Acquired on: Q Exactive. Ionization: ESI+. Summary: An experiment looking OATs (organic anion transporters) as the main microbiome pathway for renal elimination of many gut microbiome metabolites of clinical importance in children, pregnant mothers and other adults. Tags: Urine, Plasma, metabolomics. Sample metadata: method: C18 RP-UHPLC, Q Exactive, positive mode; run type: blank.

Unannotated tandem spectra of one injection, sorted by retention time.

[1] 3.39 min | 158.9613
76.0395  48 / 83.0606  43 / 87.0042  128 / 94.0120  108 / 98.0122  41 / 99.0097  186 / 107.0175  75 / 108.0150  369 / 108.0228  206 / 110.0201  999 / 111.9684  85 / 113.9638  560 / 117.0279  659 / 118.0863  270 / 119.0172  124 / 119.0253  226 / 131.9745  209 / 132.9693  41 / 140.9513  46 / 152.9946  80 / 154.9904  621 / 155.9849  43

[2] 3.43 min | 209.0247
84.9598  999 / 102.9703  101 / 125.9862  385 / 126.9719  110 / 140.9512  52 / 143.9968  230 / 144.9825  42 / 167.0127  443 / 167.9985  88

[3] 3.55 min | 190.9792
82.0138  45 / 105.0343  49 / 105.9630  95 / 110.0086  62 / 110.0201  288 / 113.9638  455 / 116.9662  52 / 118.0093  83 / 118.9840  93 / 121.9662  723 / 122.0192  95 / 123.9642  419 / 125.9641  258 / 128.0191  719 / 131.9743  109 / 132.0036  237 / 139.9819  625 / 141.9591  248 / 144.9821  819 / 145.0355  65 / 146.0294  97 / 146.9803  566 / 150.0142  855 / 151.0354  999 / 154.9901  262 / 166.9910  104 / 167.9647  81 / 167.9770  590 / 168.9785  55 / 173.0303  691 / 178.9904  103 / 182.9847  63

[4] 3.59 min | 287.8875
113.9632  56 / 126.9719  59 / 141.9588  69 / 182.9854  79 / 201.9332  67 / 219.9784  152 / 224.9276  718 / 224.9481  110 / 243.9005  70 / 247.9434  999

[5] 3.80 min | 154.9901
90.0007  53 / 90.9476  51 / 113.0164  146 / 113.9636  471 / 114.0163  44 / 114.0663  61 / 114.0913  999 / 115.0945  74 / 131.9742  170 / 154.9901  196

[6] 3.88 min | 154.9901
90.0007  59 / 90.9477  60 / 113.0167  76 / 113.9637  350 / 114.0663  50 / 114.0913  999 / 115.0947  73 / 131.9742  137 / 154.9902  149

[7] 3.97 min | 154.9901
113.0166  84 / 113.9636  270 / 114.0661  61 / 114.0913  999 / 115.0944  77 / 131.9742  81 / 154.9901  103

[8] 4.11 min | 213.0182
83.0604  40 / 84.9598  331 / 88.0759  49 / 88.9525  107 / 90.9032  122 / 122.0192  55 / 125.9642  200 / 125.9862  131 / 128.9504  93 / 131.9297  553 / 131.9508  54 / 132.0032  121 / 143.9745  46 / 143.9972  155 / 147.9689  46 / 149.9406  999 / 150.0141  353 / 155.9746  40 / 166.9906  45 / 167.0125  105 / 170.9847  88 / 171.1490  102 / 172.9563  773 / 172.9774  300 / 173.0300  189 / 178.9907  120 / 195.9934  153

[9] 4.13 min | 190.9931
80.9450  51 / 100.0245  43 / 101.8577  45 / 105.9633  40 / 107.9671  61 / 110.0089  54 / 113.0813  43 / 113.9235  44 / 116.9662  340 / 121.9663  215 / 123.9642  58 / 128.0191  538 / 132.0035  166 / 139.9820  850 / 141.9586  42 / 144.9819  86 / 146.0300  49 / 146.9806  154 / 150.0143  546 / 151.0356  239 / 154.9692  80 / 166.9812  79 / 167.9771  999 / 169.0202  69 / 173.0297  240 / 190.9933  423

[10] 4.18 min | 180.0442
97.9913  815 / 98.9841  763 / 105.0335  999 / 106.0368  57 / 110.0204  46 / 111.9844  49 / 113.9637  356 / 116.0018  314 / 116.9720  370 / 120.0149  322 / 128.9506  368 / 131.9737  98 / 139.0176  302 / 139.9887  362 / 140.0683  394 / 146.9613  129 / 154.9901  155 / 169.9778  238

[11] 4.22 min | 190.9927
80.9450  63 / 116.9662  294 / 118.0098  79 / 121.9662  69 / 122.0192  59 / 123.9646  102 / 127.9887  52 / 128.0192  546 / 132.0034  78 / 133.0647  57 / 136.9946  43 / 139.9822  879 / 141.0254  79 / 144.9820  85 / 145.0342  61 / 146.0294  58 / 146.9801  82 / 150.0141  557 / 151.0348  379 / 154.9698  66 / 167.9769  999 / 169.0201  49 / 173.0303  250 / 190.9930  374

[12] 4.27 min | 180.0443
88.9683  44 / 97.9914  999 / 98.9616  44 / 98.9842  940 / 105.0336  979 / 106.0368  91 / 113.9637  265 / 115.0467  40 / 116.0019  290 / 116.9720  427 / 119.0173  49 / 120.0149  266 / 124.0519  41 / 128.9508  286 / 131.9742  136 / 139.0179  336 / 139.9887  511 / 140.0684  525 / 146.9616  176 / 154.9903  143 / 169.9775  266

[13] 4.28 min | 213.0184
84.9597  418 / 88.0757  49 / 88.9527  159 / 90.9035  140 / 90.9766  79 / 122.0192  166 / 125.9641  213 / 125.9862  161 / 126.9720  54 / 128.9506  202 / 130.0611  82 / 131.9297  654 / 131.9503  46 / 132.0034  219 / 143.9740  42 / 143.9967  164 / 146.9607  69 / 149.9406  999 / 150.0142  763 / 166.9907  52 / 167.0130  139 / 169.9774  48 / 170.9600  45 / 170.9841  49 / 171.1489  78 / 172.9564  877 / 172.9772  241 / 173.0298  393 / 178.9907  161 / 195.9934  159

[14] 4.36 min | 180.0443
97.9914  771 / 98.9843  999 / 99.0918  94 / 105.0336  824 / 106.0367  101 / 113.9636  204 / 116.0019  239 / 116.9721  419 / 120.0149  299 / 128.9509  239 / 131.9741  50 / 139.0180  313 / 139.9884  510 / 140.0683  526 / 146.9614  88 / 154.9900  149 / 169.9777  240

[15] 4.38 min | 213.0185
84.9599  402 / 88.0762  57 / 88.9527  79 / 90.9031  71 / 90.9768  79 / 102.9480  44 / 122.0191  195 / 125.9643  237 / 125.9863  92 / 128.9505  103 / 130.0611  102 / 130.8993  49 / 131.9296  639 / 132.0035  189 / 143.9969  168 / 145.0354  53 / 146.9618  55 / 149.9405  999 / 150.0141  844 / 155.9744  75 / 166.9907  60 / 167.0128  72 / 169.9772  97 / 171.1492  235 / 172.9564  945 / 172.9775  265 / 173.0301  616 / 178.9904  252 / 190.9896  44 / 195.9934  165

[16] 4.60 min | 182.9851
100.0756  59 / 103.1288  42 / 110.0051  55 / 110.1010  50 / 113.9637  76 / 114.9803  72 / 118.9676  474 / 120.0150  207 / 121.0152  517 / 122.0133  164 / 130.0206  194 / 131.0188  65 / 132.9911  44 / 139.9877  180 / 141.9835  999 / 142.0450  50 / 143.0345  86

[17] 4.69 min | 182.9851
98.9843  43 / 100.9568  51 / 110.0232  40 / 114.9806  47 / 118.9673  592 / 120.0148  182 / 121.0150  334 / 122.0133  235 / 130.0207  136 / 131.0184  63 / 132.9907  123 / 139.9878  220 / 141.9834  999 / 142.0266  48 / 157.9863  51

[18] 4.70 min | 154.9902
90.0008  42 / 101.0109  43 / 112.0181  92 / 113.0167  335 / 114.0166  164 / 114.0664  66 / 114.0914  999 / 115.0948  74

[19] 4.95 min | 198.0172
102.0913  69 / 115.9641  915 / 133.9747  227 / 156.9908  999 / 158.1541  628

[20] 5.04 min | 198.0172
102.0914  44 / 115.9641  848 / 133.9747  162 / 156.9909  999 / 158.1542  612 / 198.0175  46

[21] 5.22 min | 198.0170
115.9641  718 / 133.9747  140 / 156.9908  999 / 158.1541  546 / 198.0169  57

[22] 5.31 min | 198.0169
115.9640  789 / 133.9745  121 / 156.9907  999 / 158.1541  853

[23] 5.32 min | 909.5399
104.1068  66 / 174.8257  43 / 176.8786  48 / 184.0735  69 / 283.0184  999 / 305.9797  236 / 324.0457  76 / 649.5109  197 / 909.5501  70

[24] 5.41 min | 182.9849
91.9271  83 / 100.0755  59 / 101.0710  68 / 114.9800  68 / 116.9613  44 / 116.9707  52 / 118.9671  257 / 120.0147  255 / 121.0153  196 / 139.9877  247 / 141.9834  999 / 142.0267  218 / 145.8294  48 / 162.0413  74

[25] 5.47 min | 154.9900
112.0179  43 / 113.0167  157 / 114.0169  69 / 114.0667  84 / 114.0913  999 / 115.0948  59

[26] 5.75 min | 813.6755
86.0965  103 / 124.9998  41 / 184.0733  999 / 185.0768  113

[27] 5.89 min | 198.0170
115.9641  621 / 133.9745  98 / 156.9907  999 / 158.1541  178 / 198.0171  56

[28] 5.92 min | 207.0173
115.9640  803 / 124.0869  76 / 133.9746  143 / 138.9799  56 / 139.9879  96 / 156.9907  999 / 165.1135  62 / 165.9908  73 / 166.0975  77 / 184.0012  60 / 198.0176  43 / 207.0174  425

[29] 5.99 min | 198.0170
115.9640  691 / 133.9745  126 / 156.9907  999 / 158.1539  154 / 198.0171  59
